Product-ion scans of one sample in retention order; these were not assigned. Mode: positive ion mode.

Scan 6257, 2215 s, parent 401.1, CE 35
strong (>30%): 177.0 239.1 313.0 373.2 383.1
medium (5-30%): 189.0 221.0 238.2 280.4 283.1 289.1 299.0 326.3 327.3 345.3 355.3 357.2 361.7 374.1 384.1 392.3 401.2

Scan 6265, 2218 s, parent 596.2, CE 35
strong (>30%): 578.2
medium (5-30%): 457.2 458.2 476.3 512.2 530.2 542.2 560.2 577.4
weak (<5%): 475.3 500.3 524.3

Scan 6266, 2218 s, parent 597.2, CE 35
strong (>30%): 579.2
medium (5-30%): 457.1 458.1 459.2 477.2 513.2 531.1 543.2 560.4 561.3 577.4 578.2
weak (<5%): 475.2 476.2 483.3 500.2 501.2 512.2 525.3 530.2 559.1

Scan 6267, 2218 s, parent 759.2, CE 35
strong (>30%): 432.9 451.0 578.2 579.2 596.1 597.2 626.1 714.8 715.6 740.4 741.4 745.3
medium (5-30%): 281.2 313.2 387.4 417.1 518.6 561.3 595.2 613.0 670.3 711.9

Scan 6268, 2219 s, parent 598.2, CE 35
strong (>30%): 580.1
medium (5-30%): 458.2 459.2 460.1 478.2 514.2 532.1 544.3 562.2
weak (<5%): 476.2 477.2 484.3 502.3 512.2 526.2 530.1 560.1 561.3 578.2

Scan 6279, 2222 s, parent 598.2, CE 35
strong (>30%): 580.2
medium (5-30%): 458.2 459.2 460.3 478.2 514.3 526.2 532.2 544.2 562.1 579.4
weak (<5%): 477.3 484.2 502.3 512.2 530.2 531.2 560.2 578.2

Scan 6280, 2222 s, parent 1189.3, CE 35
strong (>30%): 863.7 900.2 924.2 1008.5 1013.3 1058.7 1170.5
medium (5-30%): 472.5 783.6 858.3 901.3 910.1 935.6 979.3 990.3 996.1 1014.5 1021.6 1042.3 1050.5 1067.9 1189.1

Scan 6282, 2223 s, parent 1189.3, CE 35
strong (>30%): 1026.1 1033.3 1069.1 1132.8 1133.9
medium (5-30%): 757.3 766.1 776.9 931.4 979.4 1097.3 1171.3

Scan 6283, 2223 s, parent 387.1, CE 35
strong (>30%): 269.2 343.3 359.2 387.1
medium (5-30%): 207.2 213.1 241.1 251.1 266.9 268.0 270.3 315.0 331.1 341.3 344.4 345.2 357.1 358.3 360.3 368.3 369.2 371.9

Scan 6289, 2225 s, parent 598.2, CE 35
strong (>30%): 580.1
medium (5-30%): 458.2 459.3 460.3 478.2 514.2 526.1 532.3 544.1 562.2
weak (<5%): 476.3 477.2 502.3 530.1 560.3 578.1

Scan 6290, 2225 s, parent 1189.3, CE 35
strong (>30%): 1049.2 1068.0
medium (5-30%): 930.0 935.5 936.5 958.1 996.4 1014.2 1032.2 1050.2 1057.8 1062.1 1074.5 1135.4 1171.5 1174.6
weak (<5%): 876.5

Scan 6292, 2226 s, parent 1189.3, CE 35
strong (>30%): 851.1 1015.4 1028.7 1033.2 1069.1 1107.9 1112.7 1153.2 1169.5
medium (5-30%): 465.5 941.4 1051.3 1058.5 1117.1 1171.5

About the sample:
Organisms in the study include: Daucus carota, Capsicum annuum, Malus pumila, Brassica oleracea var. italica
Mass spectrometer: LTQ-FT (Thermo Fisher Scientific)
Sample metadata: isolate: KDRI2022_SE62_KP011; organism: Citrus sinensis; tissue: peeled fruit
Study: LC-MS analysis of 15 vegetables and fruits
